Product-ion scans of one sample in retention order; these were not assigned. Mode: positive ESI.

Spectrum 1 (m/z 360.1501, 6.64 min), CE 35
<peaks>
145.0764[5]
162.8973[3]
180.1463[6]
198.1574[4]
259.0783[4]
275.9110[2]
276.8004[6]
281.0019[7]
289.0046[18]
306.8583[9]
324.2857[23]
324.9713[100]
342.0294[7]
342.7784[75]
</peaks>

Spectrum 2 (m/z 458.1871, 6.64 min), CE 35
<peaks>
200.1384[27]
223.2185[12]
245.3020[11]
276.1382[11]
288.8507[18]
312.7523[18]
326.1074[41]
366.9199[38]
368.0787[100]
401.4434[37]
422.1093[16]
430.2157[51]
441.0817[50]
</peaks>

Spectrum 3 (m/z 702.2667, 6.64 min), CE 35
<peaks>
367.0793[87]
433.3210[100]
643.5816[87]
658.5231[18]
</peaks>

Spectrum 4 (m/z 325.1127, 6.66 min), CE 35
<peaks>
127.0394[7]
145.0758[9]
163.0484[12]
212.1909[3]
237.1113[2]
244.2174[2]
247.1007[2]
252.9870[5]
258.9059[7]
268.1837[100]
269.2468[24]
271.0277[14]
288.7563[53]
306.9746[4]
</peaks>

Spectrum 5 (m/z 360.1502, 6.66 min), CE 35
<peaks>
127.1366[6]
145.1738[3]
163.0245[6]
180.0050[5]
198.1340[7]
276.2338[3]
276.8770[5]
281.1457[9]
289.0513[20]
306.7712[19]
324.1762[24]
324.9827[100]
342.0055[7]
342.7595[88]
</peaks>

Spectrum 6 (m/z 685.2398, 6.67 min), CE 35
<peaks>
291.4831[31]
643.7173[23]
657.6456[42]
667.2208[100]
</peaks>

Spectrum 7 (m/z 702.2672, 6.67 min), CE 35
<peaks>
398.9579[100]
479.9777[44]
489.4262[53]
683.6247[65]
</peaks>

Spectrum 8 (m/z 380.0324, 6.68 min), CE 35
<peaks>
311.9115[100]
</peaks>

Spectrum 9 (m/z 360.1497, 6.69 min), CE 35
<peaks>
127.0218[4]
162.8726[3]
180.0942[6]
198.0095[3]
281.1902[9]
289.0748[8]
306.9657[11]
324.7820[100]
342.2777[22]
342.9847[51]
</peaks>

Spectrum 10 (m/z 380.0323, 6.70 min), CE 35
<peaks>
311.9675[100]
</peaks>

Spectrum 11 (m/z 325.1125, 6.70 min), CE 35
<peaks>
113.0897[3]
163.0288[5]
212.0924[3]
268.1855[100]
269.2228[21]
271.1286[4]
288.8979[11]
</peaks>

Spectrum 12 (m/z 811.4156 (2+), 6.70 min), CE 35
<peaks>
308.2371[3]
666.2211[12]
666.9836[5]
680.2354[49]
681.0316[15]
722.7948[16]
723.4525[4]
728.1203[5]
736.7914[100]
737.5418[27]
788.4973[20]
793.2619[5]
794.0462[8]
802.1452[4]
994.3806[2]
995.5002[4]
1065.4797[5]
1066.5256[8]
1164.5220[7]
1165.5013[17]
1166.4098[6]
1221.5840[3]
1222.5253[6]
1223.5975[4]
</peaks>

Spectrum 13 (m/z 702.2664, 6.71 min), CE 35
<peaks>
199.8476[32]
481.4220[30]
490.5949[39]
496.3337[43]
628.5764[31]
687.0555[100]
</peaks>

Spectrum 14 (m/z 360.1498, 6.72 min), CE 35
<peaks>
127.0278[5]
163.1275[6]
180.0517[5]
198.0891[5]
258.7994[4]
263.7087[2]
276.8562[5]
281.1838[8]
288.8972[11]
306.7987[10]
324.1660[18]
325.0126[100]
342.1181[11]
342.8693[71]
</peaks>

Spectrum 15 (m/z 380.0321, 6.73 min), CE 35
<peaks>
311.9506[100]
</peaks>

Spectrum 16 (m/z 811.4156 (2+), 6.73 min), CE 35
<peaks>
308.2190[3]
666.2184[14]
666.9614[5]
680.1953[46]
680.9954[11]
722.8362[10]
723.4825[6]
728.1783[8]
736.7589[100]
737.4728[33]
788.3594[15]
789.0174[9]
793.6038[10]
794.5114[2]
802.0763[4]
994.4106[4]
995.5201[3]
1065.4260[4]
1066.4807[8]
1067.5179[2]
1164.4697[9]
1165.5308[18]
1166.5233[7]
1221.4597[3]
1222.5696[9]
1223.4495[3]
</peaks>

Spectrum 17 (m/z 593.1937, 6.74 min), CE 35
<peaks>
225.2000[3]
249.0679[4]
267.1048[6]
284.9766[100]
291.1798[4]
293.0206[4]
309.0022[13]
311.0971[14]
321.2390[7]
328.7328[17]
340.9647[6]
355.0555[9]
368.1160[3]
371.0770[3]
380.1902[2]
381.2889[17]
382.3915[6]
404.2558[4]
405.0374[3]
413.1981[16]
416.8162[20]
430.8645[5]
440.8018[32]
443.1296[24]
449.0980[3]
460.8914[73]
494.8619[19]
496.5296[5]
501.5898[4]
517.3211[3]
520.9483[7]
547.1937[5]
562.8006[3]
565.3301[2]
575.0458[31]
575.8517[9]
</peaks>

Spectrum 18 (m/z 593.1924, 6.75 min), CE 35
<peaks>
231.0311[11]
249.8662[3]
255.1966[4]
264.7320[6]
284.8564[89]
291.1419[2]
309.0789[28]
311.1392[29]
329.0983[19]
349.1019[2]
381.1528[48]
382.4414[6]
387.0698[7]
404.2972[6]
404.9316[31]
407.0728[3]
416.4792[7]
417.1449[6]
430.9966[8]
440.7444[36]
442.7914[22]
447.1823[12]
458.8828[7]
460.8541[100]
472.5187[5]
477.1886[12]
493.3972[2]
495.0305[18]
534.2834[3]
538.7989[4]
550.3978[10]
575.0392[34]
577.6146[3]
</peaks>

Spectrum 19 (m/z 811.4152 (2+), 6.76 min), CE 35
<peaks>
308.2079[3]
456.2672[2]
666.2106[9]
666.9272[6]
680.2137[50]
680.9890[14]
722.9284[14]
727.9672[8]
728.6487[3]
736.8017[100]
737.4795[39]
788.4874[27]
794.0783[9]
802.1543[4]
994.4344[3]
995.4782[4]
1066.4150[6]
1067.4697[3]
1164.6140[10]
1165.5400[18]
1166.5322[6]
1221.6600[3]
1222.5713[9]
1223.5178[4]
</peaks>

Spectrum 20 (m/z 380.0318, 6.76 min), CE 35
<peaks>
311.9244[100]
</peaks>

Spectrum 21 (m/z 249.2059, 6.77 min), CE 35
<peaks>
101.0522[8]
115.1079[34]
148.0242[3]
172.9965[100]
175.0318[8]
203.1604[3]
231.0848[15]
</peaks>

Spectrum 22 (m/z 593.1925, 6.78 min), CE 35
<peaks>
183.1410[3]
195.0339[3]
197.1998[3]
211.0865[3]
213.1349[2]
216.9049[3]
227.0259[2]
248.8453[4]
255.1385[7]
284.8434[40]
293.0883[3]
310.9839[5]
328.9344[3]
349.2824[6]
362.9649[5]
381.2689[30]
386.9211[11]
395.1655[10]
404.6650[10]
412.8776[6]
443.0007[10]
446.4165[3]
460.8467[100]
475.3709[11]
479.1747[3]
494.7021[3]
512.5458[7]
538.4776[3]
574.9866[18]
581.7798[4]
583.6829[5]
</peaks>

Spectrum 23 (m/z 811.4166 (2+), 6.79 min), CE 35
<peaks>
308.3223[2]
666.4860[13]
671.2023[2]
679.9626[15]
680.5641[35]
681.4687[4]
722.9632[13]
728.0349[4]
736.9631[100]
737.8810[6]
788.3097[14]
789.0491[9]
793.7648[7]
794.6737[2]
802.1669[2]
994.5015[3]
995.4391[2]
1065.5198[5]
1066.4683[8]
1164.6376[8]
1165.5499[13]
1166.5245[5]
1221.5471[3]
1222.5254[7]
1223.5387[3]
</peaks>

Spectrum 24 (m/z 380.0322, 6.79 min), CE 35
<peaks>
311.9571[100]
</peaks>

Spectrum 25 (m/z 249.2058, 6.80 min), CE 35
<peaks>
101.1334[7]
114.9798[31]
117.0289[14]
147.9532[4]
170.1307[2]
173.0181[100]
174.8943[10]
193.1791[2]
203.1723[3]
231.0190[17]
</peaks>

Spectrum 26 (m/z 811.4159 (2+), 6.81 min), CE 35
<peaks>
308.2786[3]
538.2136[2]
658.1230[2]
665.7512[4]
666.4019[12]
667.1357[2]
680.2260[47]
680.9854[15]
714.8070[2]
722.8908[18]
727.7800[3]
728.6448[4]
736.7643[100]
737.4638[32]
788.4846[22]
793.2259[7]
794.0532[9]
994.2538[2]
995.3491[3]
1065.7036[5]
1066.5208[6]
1067.3746[3]
1164.5378[9]
1165.5634[19]
1166.5964[6]
1221.5590[3]
1222.5354[8]
1223.6121[2]
</peaks>

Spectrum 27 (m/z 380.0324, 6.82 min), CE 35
<peaks>
311.9359[100]
</peaks>

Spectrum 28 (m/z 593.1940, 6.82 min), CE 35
<peaks>
239.1664[5]
248.8392[5]
262.9931[2]
277.1865[3]
280.8984[3]
284.8417[60]
309.0047[15]
311.0898[9]
347.1989[3]
349.2430[5]
363.2142[11]
381.2866[100]
382.4641[7]
386.9783[8]
392.8566[7]
395.3734[25]
399.9091[7]
404.7393[7]
406.8658[3]
409.0662[5]
416.9085[11]
442.4762[3]
447.1464[3]
460.8232[74]
461.5162[3]
468.5140[4]
475.7366[10]
482.3199[5]
502.7767[14]
530.6918[18]
549.2795[3]
557.8099[6]
559.9993[26]
575.0922[25]
578.3522[8]
</peaks>

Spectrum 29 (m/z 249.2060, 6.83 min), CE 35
<peaks>
101.0673[5]
115.0425[35]
117.1066[14]
132.9812[2]
172.9901[100]
174.9801[9]
231.0353[11]
</peaks>

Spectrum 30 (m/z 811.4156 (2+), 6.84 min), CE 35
<peaks>
308.2286[3]
456.2711[2]
666.2934[17]
667.2222[3]
671.4645[2]
680.3896[68]
681.4265[4]
722.3882[4]
723.0161[13]
728.0505[6]
736.5047[38]
737.1445[100]
788.5020[24]
789.4555[2]
793.0922[2]
793.6951[7]
794.4799[4]
802.1431[3]
994.5097[3]
995.4311[4]
1065.4412[4]
1066.4847[9]
1067.4941[3]
1164.5806[8]
1165.5408[18]
1166.5925[5]
1221.5775[3]
1222.5256[7]
1223.5146[2]
</peaks>

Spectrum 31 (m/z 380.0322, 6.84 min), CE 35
<peaks>
311.9118[100]
</peaks>

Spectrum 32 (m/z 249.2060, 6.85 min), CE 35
<peaks>
115.0850[35]
117.1143[15]
173.0142[100]
174.9403[7]
203.1108[2]
231.0572[9]
</peaks>

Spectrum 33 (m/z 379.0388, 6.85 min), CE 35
<peaks>
309.9970[32]
310.9848[100]
</peaks>

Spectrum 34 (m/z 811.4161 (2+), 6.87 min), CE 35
<peaks>
666.2538[11]
666.9875[5]
680.2503[40]
681.0065[9]
722.8801[11]
723.6356[3]
728.1819[5]
736.9409[100]
737.9326[5]
764.4311[2]
788.5101[20]
793.6380[10]
794.3955[4]
801.8771[3]
995.5369[4]
1065.4968[4]
1066.5081[6]
1164.5931[6]
1165.5511[16]
1166.5566[5]
1221.5077[3]
1222.5073[6]
1223.5505[3]
</peaks>

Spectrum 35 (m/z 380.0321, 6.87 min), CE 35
<peaks>
311.9621[100]
</peaks>

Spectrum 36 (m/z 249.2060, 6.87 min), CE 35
<peaks>
100.9857[5]
115.0344[31]
117.0379[13]
173.0260[100]
175.0847[8]
202.9394[2]
231.0328[7]
</peaks>

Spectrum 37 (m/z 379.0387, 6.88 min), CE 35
<peaks>
310.0409[35]
310.9610[100]
</peaks>

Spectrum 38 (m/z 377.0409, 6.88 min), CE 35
<peaks>
308.1103[38]
309.1134[100]
</peaks>

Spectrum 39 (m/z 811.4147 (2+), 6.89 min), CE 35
<peaks>
308.0997[3]
666.2599[9]
666.9233[3]
671.5176[2]
680.2353[40]
681.0519[15]
723.0239[14]
728.0809[5]
736.9319[100]
737.9020[4]
764.4637[2]
788.5096[21]
789.4310[2]
793.7527[11]
802.2983[3]
995.4870[3]
1065.5138[4]
1066.5260[6]
1067.5514[2]
1164.5315[6]
1165.5315[16]
1166.5144[5]
1167.5463[2]
1221.5679[2]
1222.6240[5]
1223.5801[2]
</peaks>

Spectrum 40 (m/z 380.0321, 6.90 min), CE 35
<peaks>
311.9712[100]
</peaks>

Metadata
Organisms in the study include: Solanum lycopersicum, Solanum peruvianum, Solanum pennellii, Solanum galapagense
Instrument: LTQ-FT (Thermo Fisher Scientific)
Sample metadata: organism: Solanum lycopersicum; tissue: fruit; cultivar: Furikoma
Dataset: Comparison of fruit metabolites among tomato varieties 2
